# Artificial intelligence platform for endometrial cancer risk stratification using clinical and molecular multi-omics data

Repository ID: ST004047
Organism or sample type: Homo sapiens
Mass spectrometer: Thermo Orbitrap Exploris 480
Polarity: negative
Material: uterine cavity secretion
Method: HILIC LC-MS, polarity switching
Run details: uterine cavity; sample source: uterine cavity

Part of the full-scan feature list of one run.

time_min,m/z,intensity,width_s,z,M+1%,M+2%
1.19,164.072,4.0e5,9,-,-,-
1.19,509.385,3.9e5,5,-,-,-
1.20,585.183,6.1e5,20,-,-,-
1.20,266.151,4.3e5,9,-,-,-
1.20,167.144,3.8e5,8,-,-,-
1.21,280.051,3.2e6,21,-,-,-
1.21,495.406,1.1e6,25,1,45,-
1.21,206.997,9.1e5,16,-,-,-
1.21,238.039,6.0e5,31,-,-,-
1.21,555.273,4.8e5,4,-,-,-
1.21,165.982,4.3e5,14,-,-,-
1.21,236.023,4.2e5,21,-,-,-
1.21,302.035,3.9e5,16,-,-,-
1.21,789.508,3.7e5,12,-,-,-
1.22,245.029,8.8e5,10,-,-,-
1.22,76.970,3.9e5,10,-,-,-
1.22,112.017,3.6e5,3,-,-,-
1.23,409.273,1.3e6,23,1,30,-
1.23,187.098,6.7e5,16,-,-,-
1.23,545.204,3.9e5,5,-,-,-
1.23,444.320,3.7e5,4,-,-,-
1.24,201.958,1.3e6,21,-,-,-
1.24,476.383,5.1e5,10,-,-,-
1.24,248.973,4.5e5,20,-,-,-
1.24,647.184,3.7e5,12,-,-,-
1.24,260.035,3.7e5,8,-,-,-
1.25,425.364,1.9e6,23,1,33,-
1.25,109.041,1.2e6,41,-,-,-
1.25,115.015,5.8e5,8,-,-,-
1.25,968.580,3.9e5,11,-,-,-
1.25,216.034,3.7e5,7,-,-,-
1.25,174.060,3.6e5,10,-,-,-
1.26,116.934,3.9e5,5,-,-,-
1.28,113.024,2.5e6,11,-,-,-
1.28,235.039,4.7e5,15,-,-,-
1.28,151.013,3.8e5,4,-,-,-
1.28,210.024,3.6e5,4,-,-,-
1.29,85.030,1.4e6,17,-,-,-
1.29,118.927,9.7e5,38,-,-,-
1.29,108.997,3.8e5,7,-,-,-
1.31,185.000,2.4e6,9,-,-,-
1.31,132.924,6.0e5,67,-,-,-
1.32,289.011,9.9e5,9,-,-,-
1.32,234.044,8.3e5,26,-,-,-
1.32,145.037,3.6e5,5,-,-,-
1.33,157.012,5.7e5,6,-,-,-
1.33,250.057,5.3e5,11,-,-,-
1.33,121.980,3.6e5,15,-,-,-
1.34,273.034,4.8e6,20,-,-,-
1.34,343.086,7.2e5,20,-,-,-
1.34,894.584,3.9e5,6,-,-,-
1.34,246.019,3.9e5,10,-,-,-
1.35,190.018,4.7e5,11,-,-,-
1.37,232.999,5.3e5,14,-,-,-
1.37,928.585,4.2e5,3,-,-,-
1.39,125.929,2.8e6,94,-,-,-
1.39,211.036,1.2e6,17,-,-,-
1.39,178.018,1.0e6,21,-,-,-
1.39,509.288,5.4e5,9,-,-,-
1.41,868.565,1.5e6,6,-,-,-
1.41,92.025,5.0e5,22,-,-,-
1.41,765.507,3.9e5,7,-,-,-
1.42,129.019,3.0e6,30,-,-,-
1.42,935.584,6.0e5,10,-,-,-
1.43,772.530,1.9e6,11,1,50,-
1.43,419.302,1.1e6,6,-,-,-
1.43,140.010,7.8e5,7,-,-,-
1.43,220.029,6.5e5,29,-,-,-
1.43,545.205,6.1e5,9,-,-,-
1.43,389.049,6.1e5,6,-,-,-
1.43,356.104,4.3e5,16,-,-,-
1.43,263.107,4.0e5,9,-,-,-
1.44,253.121,5.4e6,9,1,13,-
1.44,824.581,2.0e6,10,1,53,-
1.44,498.290,1.8e6,9,1,35,-
1.44,179.071,1.8e6,9,-,-,-
1.44,419.317,1.5e6,32,1,36,-
1.44,413.266,1.4e6,22,-,-,-
1.44,435.348,1.2e6,13,-,-,-
1.44,896.601,1.2e6,11,1,53,-
1.44,304.134,8.0e5,24,-,-,-
1.44,248.080,7.5e5,16,-,-,-
1.44,244.138,6.6e5,28,-,-,-
1.44,145.051,5.6e5,13,-,-,-
1.44,213.150,5.2e5,7,-,-,-
1.44,572.440,5.0e5,20,-,-,-
1.44,125.024,5.0e5,6,-,-,-
1.44,459.348,5.0e5,15,-,-,-
1.45,100.934,4.7e6,65,-,-,-
1.45,134.047,4.5e6,18,-,-,-
1.45,750.547,2.5e6,10,1,56,-
1.45,749.535,2.1e6,10,-,-,-
1.45,431.317,1.8e6,20,1,35,-
1.45,892.609,1.8e6,9,-,-,-
1.45,239.017,1.7e6,18,-,-,-
1.45,112.004,1.7e6,73,-,-,-
1.45,936.596,1.5e6,11,1,66,-
1.45,592.467,1.5e6,42,-,-,-
1.45,774.547,1.4e6,9,-,-,-
1.45,439.343,1.3e6,26,-,-,-
1.45,890.591,1.3e6,9,1,56,-
1.45,547.437,1.3e6,20,-,-,-
1.45,461.328,1.2e6,28,-,-,-
1.45,163.040,1.1e6,24,-,-,-
1.45,326.234,1.0e6,11,-,-,-
1.45,433.333,9.5e5,18,-,-,-
1.45,184.000,9.2e5,7,-,-,-
1.45,934.581,9.1e5,10,-,-,-
1.45,490.362,8.2e5,26,-,-,-
1.45,449.327,7.4e5,22,-,-,-
1.45,217.098,7.2e5,35,-,-,-
1.45,323.019,7.2e5,18,-,-,-
1.45,565.448,7.1e5,26,-,-,-
1.45,198.041,6.6e5,20,-,-,-
1.45,143.035,6.5e5,38,-,-,-
1.45,172.106,5.9e5,8,-,-,-
1.45,551.468,5.8e5,30,-,-,-
1.45,172.000,5.6e5,14,-,-,-
1.45,248.035,4.6e5,13,-,-,-
1.45,237.055,4.6e5,7,-,-,-
1.45,266.151,4.4e5,7,-,-,-
1.45,259.155,4.3e5,9,-,-,-
1.46,491.375,2.5e6,25,1,36,-
1.46,521.422,2.3e6,22,1,42,-
1.46,287.222,1.4e6,13,-,-,-
1.46,134.895,1.3e6,11,-,-,-
1.46,135.045,1.2e6,13,-,-,-
1.46,315.254,1.2e6,11,-,-,-
1.46,818.570,1.1e6,9,-,-,-
1.46,119.050,9.2e5,21,-,-,-
1.46,115.945,9.0e5,8,-,-,-
1.46,494.393,7.9e5,27,-,-,-
1.46,160.025,7.6e5,62,-,-,-
1.46,241.083,7.1e5,11,-,-,-
1.46,202.929,5.8e5,6,-,-,-
1.46,310.175,5.7e5,30,-,-,-
1.46,158.950,5.6e5,6,-,-,-
1.46,428.303,5.5e5,16,-,-,-
1.46,556.445,5.4e5,9,-,-,-
1.46,281.053,5.2e5,17,-,-,-
1.46,136.892,5.0e5,5,-,-,-
1.47,83.014,3.6e6,9,-,-,-
1.47,133.014,2.7e6,51,-,-,-
1.47,191.020,2.7e6,30,-,-,-
1.47,130.999,2.4e6,23,-,-,-
1.47,130.944,1.7e6,14,-,-,-
1.47,99.926,1.1e6,40,-,-,-
1.47,778.575,1.0e6,11,1,52,-
1.47,507.273,6.3e5,11,-,-,-
1.47,255.227,6.2e5,3,-,-,-
1.47,81.035,6.1e5,9,-,-,-
1.47,327.218,4.8e5,10,-,-,-
1.47,221.024,4.3e5,11,-,-,-
1.47,507.369,4.3e5,18,-,-,-
1.48,171.103,4.6e6,13,-,-,-
1.48,747.520,3.5e6,10,-,-,-
1.48,132.049,2.8e6,20,-,-,-
1.48,187.134,2.7e6,14,-,-,-
1.48,489.359,2.6e6,21,-,-,-
1.48,574.456,2.5e6,32,-,-,-
1.48,186.077,1.7e6,24,-,-,-
1.48,297.244,1.4e6,11,-,-,-
1.48,533.385,1.2e6,26,-,-,-
1.48,136.040,1.1e6,9,-,-,-
1.48,571.437,1.1e6,22,-,-,-
1.48,466.362,1.1e6,38,-,-,-
1.48,313.239,1.0e6,15,-,-,-
1.48,407.317,8.0e5,17,-,-,-
1.48,422.336,7.6e5,19,-,-,-
1.48,328.185,6.5e5,29,-,-,-
1.48,383.244,6.4e5,9,-,-,-
1.48,775.548,6.4e5,9,-,-,-
1.48,453.359,6.3e5,22,-,-,-
1.48,487.342,6.2e5,23,-,-,-
1.48,405.301,6.1e5,23,-,-,-
1.48,850.598,6.1e5,11,-,-,-
1.48,172.958,6.0e5,9,-,-,-
1.48,227.129,5.8e5,17,-,-,-
1.48,296.738,5.8e5,8,-,-,-
1.48,330.194,5.7e5,25,-,-,-
1.48,125.036,4.8e5,6,-,-,-
1.48,107.050,4.6e5,25,-,-,-
1.48,260.071,4.6e5,8,-,-,-
1.48,104.007,4.4e5,18,-,-,-
1.48,888.577,4.3e5,4,-,-,-
1.48,419.259,4.1e5,17,-,-,-
1.48,777.563,3.6e5,6,-,-,-
1.49,748.530,4.6e6,11,-,-,-
1.49,545.421,2.5e6,14,1,41,-
1.49,270.208,2.4e6,10,-,-,-
1.49,852.613,1.9e6,9,1,62,-
1.49,147.045,1.7e6,22,-,-,-
1.49,520.409,1.3e6,35,-,-,-
1.49,589.448,1.2e6,26,1,45,-
1.49,213.113,1.2e6,25,-,-,-
1.49,180.016,1.2e6,17,-,-,-
1.49,203.083,1.1e6,17,-,-,-
1.49,579.499,1.0e6,23,-,-,-
1.49,277.217,9.1e5,18,-,-,-
1.49,172.992,8.9e5,16,-,-,-
